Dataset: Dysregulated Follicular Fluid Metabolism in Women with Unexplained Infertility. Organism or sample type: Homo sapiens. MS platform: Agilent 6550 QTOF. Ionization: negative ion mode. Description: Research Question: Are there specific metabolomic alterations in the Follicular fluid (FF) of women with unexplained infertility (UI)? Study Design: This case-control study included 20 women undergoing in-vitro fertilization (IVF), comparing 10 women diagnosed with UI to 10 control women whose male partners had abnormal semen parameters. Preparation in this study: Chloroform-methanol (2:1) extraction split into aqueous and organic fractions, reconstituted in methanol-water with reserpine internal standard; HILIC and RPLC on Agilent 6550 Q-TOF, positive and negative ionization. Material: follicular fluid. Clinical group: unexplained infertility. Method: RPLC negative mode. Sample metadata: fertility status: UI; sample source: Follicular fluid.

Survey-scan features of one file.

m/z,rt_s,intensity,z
250.900,1146,4.7e2,-
208.902,1147,1.0e3,-
272.905,1147,8.7e2,-
202.827,1147,5.4e2,-
313.880,1147,4.1e2,-
176.916,1149,9.1e2,-
180.987,1149,7.7e2,-
126.903,1149,5.8e2,-
190.891,1149,5.6e2,-
157.955,1150,3.6e2,-
254.938,1151,1.8e3,-
217.848,1151,6.0e2,-
230.987,1151,5.8e2,-
248.994,1151,4.4e2,-
125.872,1152,5.0e2,-
218.988,1152,3.5e2,-
116.996,1153,5.2e2,-
264.784,1154,5.1e2,-
311.882,1154,5.0e2,-
232.925,1155,1.1e3,-
268.797,1155,4.2e2,-
186.872,1157,5.0e2,-
164.997,1157,2.7e2,-
258.764,1158,6.4e2,-
173.838,1158,4.2e2,-
154.990,1158,4.0e2,-
312.910,1159,4.5e2,-
250.891,1159,3.1e2,-
282.981,1160,3.9e2,-
214.926,1161,5.0e2,-
347.889,1161,3.4e2,-
170.835,1162,1.2e3,-
112.904,1162,5.7e2,-
408.899,1162,4.4e2,-
142.992,1162,3.3e2,-
216.990,1163,4.4e2,-
171.844,1163,3.8e2,-
232.924,1164,1.2e3,-
158.919,1164,1.1e3,-
160.915,1164,8.1e2,-
